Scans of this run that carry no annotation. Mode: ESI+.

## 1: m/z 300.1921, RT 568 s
large (over 30%)	133.0877, 137.0953, 141.9803, 162.9069, 187.1093, 193.8706, 208.8940, 244.0535, 253.1765, 270.1413, 280.9849, 282.2787, 297.9144, 298.1587

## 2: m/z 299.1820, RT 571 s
large (over 30%)	299.1853
small (up to 10%)	85.9976, 129.9852, 136.9906, 154.0840, 177.0525, 177.1149, 202.9006, 253.1717, 258.1362, 283.1811, 297.2347

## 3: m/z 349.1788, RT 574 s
large (over 30%)	90.0574, 156.1114, 179.0021, 180.1247, 248.1162, 287.2116, 325.9464, 332.9785, 343.9568, 347.1707
medium (10 to 30%)	99.0440, 302.9804, 347.2076

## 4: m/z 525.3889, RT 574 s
large (over 30%)	190.9008, 525.3887
medium (10 to 30%)	208.9103, 522.5947
small (up to 10%)	101.0660, 107.9666, 121.0384, 132.9865, 172.9378, 173.1316, 175.0606, 179.0669, 188.9030, 191.9122, 192.8988, 209.9011, 210.1225, 227.1193, 238.9757, 273.0280, 312.9406, 323.1459, 333.9586, 340.8609, 357.0761, 454.9974, 466.0901, 467.0224, 482.9668, 482.9967, 498.9605, 505.5086, 523.1799, 523.2845, 523.3198, 523.5869

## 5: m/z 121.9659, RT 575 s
large (over 30%)	121.9654, 122.0701, 122.0992
medium (10 to 30%)	121.0723

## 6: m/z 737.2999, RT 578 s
large (over 30%)	569.3834, 570.3844
medium (10 to 30%)	457.2547
small (up to 10%)	123.0417, 145.9020, 184.8886, 192.0794, 217.1016, 231.9141, 273.0008, 273.1655, 295.1133, 336.9443, 346.1299, 352.9603, 398.7930, 399.1608, 399.8399, 505.3571, 515.2655, 519.6905, 551.1732, 572.2640, 572.4615, 577.0017, 693.4896, 735.1166

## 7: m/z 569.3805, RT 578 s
large (over 30%)	569.3838
medium (10 to 30%)	195.0651, 256.0010, 310.3159, 311.3027
small (up to 10%)	145.0064, 173.0757, 197.0772, 197.1141, 206.8898, 206.9633, 231.0815, 253.0821, 263.0014, 265.1404, 269.8159, 401.0935, 427.2067, 474.3314, 566.5762

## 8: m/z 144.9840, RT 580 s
large (over 30%)	121.9647
medium (10 to 30%)	131.9620, 144.9824
small (up to 10%)	103.9541, 104.9447, 114.9543, 115.9651, 122.9710

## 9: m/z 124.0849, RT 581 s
large (over 30%)	124.0871
small (up to 10%)	83.0410, 83.0601, 114.0361, 116.9716

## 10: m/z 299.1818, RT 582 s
large (over 30%)	299.1825
medium (10 to 30%)	129.9889
small (up to 10%)	132.0742, 158.9615, 193.1615, 217.1335, 254.1837, 259.9857, 265.0229, 272.1448, 297.2336

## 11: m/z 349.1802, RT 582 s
large (over 30%)	349.1823
small (up to 10%)	127.1492, 135.0034, 156.9882, 291.1518, 302.9005, 305.1409, 324.2052, 347.2140

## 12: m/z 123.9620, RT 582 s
large (over 30%)	83.0588
medium (10 to 30%)	115.9629, 116.9741

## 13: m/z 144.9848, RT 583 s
large (over 30%)	121.9651
medium (10 to 30%)	116.9706, 131.9628, 144.9831
small (up to 10%)	117.9780, 118.9718, 122.9648, 123.9624, 132.9652

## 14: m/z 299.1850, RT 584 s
large (over 30%)	299.1881
medium (10 to 30%)	235.0396, 253.1753
small (up to 10%)	85.9998, 87.9750, 120.9860, 142.1302, 142.9400, 174.0097, 282.2725

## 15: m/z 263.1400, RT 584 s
large (over 30%)	261.1316
small (up to 10%)	150.1117, 178.8954, 205.0311, 210.8931, 212.8738, 220.1860, 230.8741, 239.8882, 244.8815, 246.9932, 258.8788

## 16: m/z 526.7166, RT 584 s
large (over 30%)	190.9025, 208.9092
medium (10 to 30%)	82.9472, 191.8970, 192.8968
small (up to 10%)	123.0440, 129.9862, 135.0009, 165.0720, 257.0775, 264.8701, 267.1174, 271.0765, 283.1470, 284.7935, 291.1556, 298.2535, 300.8763, 356.9998, 376.9836, 383.0551, 407.0221, 478.9726, 492.1985, 507.4265

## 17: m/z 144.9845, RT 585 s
large (over 30%)	121.9664, 144.9815
medium (10 to 30%)	123.9633
small (up to 10%)	117.9794, 121.0818, 121.9403, 122.9704, 131.9748, 132.9643

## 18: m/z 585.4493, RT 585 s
large (over 30%)	585.4458
medium (10 to 30%)	80.9456, 558.0115
small (up to 10%)	173.0748, 191.9013, 193.0544, 198.0382, 247.0538, 248.8389, 248.8610, 250.8522, 251.1201, 251.1504, 254.9906, 279.0647, 302.9620, 328.1901, 330.1324, 363.0289, 366.1226, 417.0040, 417.2721, 480.9909, 505.9732, 539.5391, 559.0482, 569.3296, 583.4440, 583.9164

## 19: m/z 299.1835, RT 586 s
large (over 30%)	299.1849
small (up to 10%)	80.9486, 195.1034, 217.1000, 253.1709, 263.9756, 283.1224

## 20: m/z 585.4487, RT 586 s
large (over 30%)	585.4489
medium (10 to 30%)	80.9476
small (up to 10%)	115.9630, 184.8825, 185.9779, 190.9041, 193.0854, 208.9083, 210.0844, 218.0981, 227.0851, 239.0584, 239.0890, 241.0867, 246.8626, 248.8589, 254.1031, 262.8611, 277.1747, 291.1556, 305.9886, 318.0102, 325.1951, 357.2038, 411.0085, 420.9585, 460.9969, 478.9863, 489.1187, 504.8064, 511.3626, 521.2729, 558.0176, 582.2823, 582.8371, 583.8799

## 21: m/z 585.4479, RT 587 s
large (over 30%)	585.4497
small (up to 10%)	80.9487, 82.9434, 82.9513, 90.9766, 178.9055, 190.9008, 198.1293, 245.9365, 248.8608, 249.8680, 250.8493, 277.0055, 295.0416, 295.1386, 331.0106, 352.1375, 362.2416, 383.2261, 390.7550, 401.0112, 414.8950, 416.7806, 416.9024, 419.0216, 438.0349, 439.2163, 447.7949, 455.9863, 475.9856, 512.2025, 517.1302, 528.3723, 529.3843, 532.9133, 540.8973

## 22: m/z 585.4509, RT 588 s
large (over 30%)	585.4491
small (up to 10%)	80.9492, 82.9445, 87.0391, 156.9894, 158.9846, 177.0163, 181.0935, 187.1126, 190.9049, 193.0070, 217.1110, 232.9199, 239.2409, 248.8626, 250.8580, 250.9713, 272.9432, 281.2180, 284.8217, 285.8177, 298.2821, 321.2374, 329.1158, 342.7670, 384.1471, 402.9813, 414.1004, 426.9906, 436.9890, 462.8166, 529.4017, 558.0197, 576.4872, 582.9944, 583.4394

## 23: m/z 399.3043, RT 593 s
large (over 30%)	399.3090
medium (10 to 30%)	247.9320, 377.0080, 378.0043, 397.1862
small (up to 10%)	95.0453, 104.9389, 117.9601, 133.9719, 135.9676, 147.0056, 149.9649, 151.9858, 152.9526, 167.9657, 171.0286, 177.9784, 190.9038, 196.0678, 200.9632, 212.9106, 219.0558, 228.9549, 233.0803, 274.0313, 311.9619, 330.9626, 338.2070, 357.8116, 357.9882, 371.9460, 374.3827, 376.9768, 377.8741, 380.3153, 397.3263

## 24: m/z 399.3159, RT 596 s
large (over 30%)	115.9482, 115.9709, 137.0340, 141.0692, 168.9764, 191.9136, 204.0278, 209.9284, 210.9909, 228.8842, 231.0748, 232.9172, 238.9706, 244.9300, 254.9262, 256.0717, 292.2027, 296.1477, 308.9458, 318.9944, 319.1064, 331.9642, 333.9625, 357.9897, 358.2418, 375.0544, 375.9657, 378.0003, 378.2548, 379.0198, 379.1193, 381.1679, 382.1778, 387.0119, 397.1784, 397.2834

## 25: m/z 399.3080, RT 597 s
large (over 30%)	399.3077
medium (10 to 30%)	117.9601
small (up to 10%)	115.9651, 123.1216, 133.9724, 135.0011, 138.0899, 141.9848, 149.9879, 167.0104, 188.0144, 191.1152, 203.0496, 232.9621, 241.9447, 243.9427, 252.9325, 265.9351, 270.9725, 288.1052, 316.9891, 332.9346, 339.0979, 369.1862, 379.3208, 382.2946, 397.2969

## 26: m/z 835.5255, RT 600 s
large (over 30%)	173.0789
medium (10 to 30%)	372.0231, 590.8918
small (up to 10%)	115.0651, 123.0413, 153.0999, 191.0934, 233.1299, 239.0453, 262.8564, 311.1466, 324.9709, 335.1616, 354.0087, 429.3258, 429.7083, 499.0352, 502.9991, 506.0960, 509.0665, 510.9924, 519.0226, 527.9954, 534.6820, 545.0449, 547.3929, 665.0199, 685.4421, 762.3890, 792.8926, 797.8421, 814.9910, 831.6277, 831.6813, 833.0707, 833.6105

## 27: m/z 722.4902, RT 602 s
large (over 30%)	685.4371
medium (10 to 30%)	495.2666, 663.4509, 686.4368
small (up to 10%)	383.1452, 439.2069, 551.3276, 552.3397, 607.3845, 608.3873, 664.4525, 665.4688, 687.4376

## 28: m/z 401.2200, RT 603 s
large (over 30%)	352.6802, 399.3092
medium (10 to 30%)	148.9599, 262.0484, 327.0830, 338.6748, 353.1802, 354.1769, 389.7453, 391.2097
small (up to 10%)	116.9676, 135.9686, 138.9760, 170.0027, 190.8992, 191.1417, 197.0820, 204.9903, 250.0624, 274.9286, 275.9648, 279.0724, 281.0558, 283.0492, 295.1036, 329.9608, 339.1303, 345.1573, 353.6834, 354.0966, 361.1716, 367.9937, 375.9603, 389.7059, 390.2073

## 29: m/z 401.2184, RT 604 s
large (over 30%)	352.6824, 353.6828, 399.3096
medium (10 to 30%)	271.0986, 301.1492, 326.1413, 343.2203, 353.1800, 390.7056
small (up to 10%)	133.9735, 161.0187, 179.9709, 190.9587, 204.0122, 207.9920, 233.0839, 237.0005, 255.0531, 263.9471, 270.1519, 280.0722, 309.9517, 323.9073, 335.2112, 340.1245, 344.6548, 346.1695, 352.2672, 360.6939, 373.9625, 377.9501, 378.0034, 381.7454, 390.2025, 393.9771, 399.2501

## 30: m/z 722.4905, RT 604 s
large (over 30%)	685.4362, 686.4396
medium (10 to 30%)	663.4485
small (up to 10%)	327.0794, 383.1413, 384.1453, 439.2036, 495.2689, 496.2685, 551.3287, 552.3295, 553.3442, 607.3829, 608.4134, 664.4570, 703.4471

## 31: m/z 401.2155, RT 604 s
large (over 30%)	352.6788, 353.6749, 367.9984, 378.0005, 387.0102, 399.3119
medium (10 to 30%)	115.9643, 117.9594, 135.9698, 148.9599, 246.9277, 278.0823, 337.9945, 353.1744, 357.0020, 357.9973, 360.1964, 368.9994, 388.0040, 389.7050
small (up to 10%)	118.9522, 149.9835, 174.9989, 233.0354, 247.9264, 249.0618, 291.9449, 345.9922, 352.7216, 358.9908, 376.0787, 377.0000, 378.9977, 390.2090, 390.7041, 395.9937

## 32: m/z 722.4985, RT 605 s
large (over 30%)	685.4388, 686.4404
medium (10 to 30%)	663.4520
small (up to 10%)	135.0002, 439.2086, 495.2686, 551.3281, 552.3364, 607.3927, 664.4595, 665.4629, 685.3132

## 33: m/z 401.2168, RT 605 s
large (over 30%)	399.3131
medium (10 to 30%)	115.9623, 352.6786, 353.6922
small (up to 10%)	99.0432, 133.9767, 138.9951, 143.0120, 144.9606, 161.0979, 177.9814, 209.0455, 222.0247, 231.1053, 251.0282, 264.0542, 269.9395, 278.0869, 279.0927, 280.0817, 297.1258, 313.1117, 316.1791, 333.1660, 344.1349, 345.1229, 352.7361, 354.6760, 357.9943, 360.1815, 364.8528, 368.9915, 373.1885, 373.9580, 398.0205, 399.2535

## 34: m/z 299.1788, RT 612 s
large (over 30%)	82.9468, 90.9775, 109.0614, 129.9793, 172.0929, 176.9794, 238.9035, 241.1500, 244.9961, 253.1495, 253.1797, 297.2415
medium (10 to 30%)	162.9946, 188.1118

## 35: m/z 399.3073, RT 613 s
large (over 30%)	399.3055
medium (10 to 30%)	115.9615, 133.9778, 397.3245
small (up to 10%)	118.1041, 131.9771, 146.9892, 148.0419, 173.0399, 193.0678, 200.0289, 207.9552, 213.9864, 228.8754, 231.0815, 233.0813, 234.1726, 237.0928, 238.9760, 245.0041, 251.8830, 256.8659, 284.8166, 285.9561, 291.9419, 311.9677, 317.0212, 352.6682, 360.9461, 368.0014, 368.9946, 379.0092, 379.3225, 392.0181, 397.2206, 397.2910

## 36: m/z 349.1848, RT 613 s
large (over 30%)	349.1832
small (up to 10%)	80.9475, 106.9654, 153.9815, 182.0191, 184.9801, 209.1273, 236.8951, 244.8871, 266.1657, 303.0000, 303.0501, 304.2032, 323.1581, 333.3063, 343.9771, 347.0963, 347.1659

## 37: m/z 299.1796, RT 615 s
large (over 30%)	299.1837
medium (10 to 30%)	253.1781
small (up to 10%)	82.9551, 90.9738, 129.9884, 155.1044, 184.8925, 186.0996, 190.9818, 216.0263, 237.2231, 240.1197, 241.1479, 254.1821, 255.9723, 257.9657, 283.1554, 283.1869, 295.9833, 297.2408, 297.2769

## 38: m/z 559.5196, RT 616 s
large (over 30%)	559.5198
medium (10 to 30%)	557.2928
small (up to 10%)	90.9774, 132.9841, 137.8477, 156.9948, 159.9684, 191.0194, 195.9753, 222.8470, 222.9812, 226.9482, 227.9381, 261.1083, 266.1312, 271.2103, 285.1071, 322.8375, 324.8727, 342.1442, 373.9411, 375.1132, 387.0310, 390.9550, 390.9872, 391.7971, 434.8589, 441.0054, 468.1886, 495.2538, 500.4486, 517.0938, 521.9778, 524.0360, 540.9636, 556.6862

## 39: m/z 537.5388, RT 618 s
large (over 30%)	282.2818, 537.5350
medium (10 to 30%)	281.2961, 283.2815, 299.3039, 337.2081, 489.8010
small (up to 10%)	129.9842, 177.0159, 190.9058, 202.8892, 274.9326, 279.0742, 284.2897, 308.7898, 342.0201, 360.9298, 370.9843, 371.1707, 371.9674, 408.9286, 409.1302, 415.7566, 426.7916, 427.8013, 468.8777, 470.9399, 471.0427, 479.2321, 492.9938, 534.4395, 535.2871, 535.3379

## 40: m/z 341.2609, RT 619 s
large (over 30%)	341.2656
medium (10 to 30%)	90.9829, 300.1466, 339.2520
small (up to 10%)	77.0072, 107.9607, 133.0881, 136.0053, 147.0139, 203.0479, 208.9237, 213.1113, 261.9024, 296.0725, 297.0296, 297.1715, 339.3011

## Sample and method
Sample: blank injection
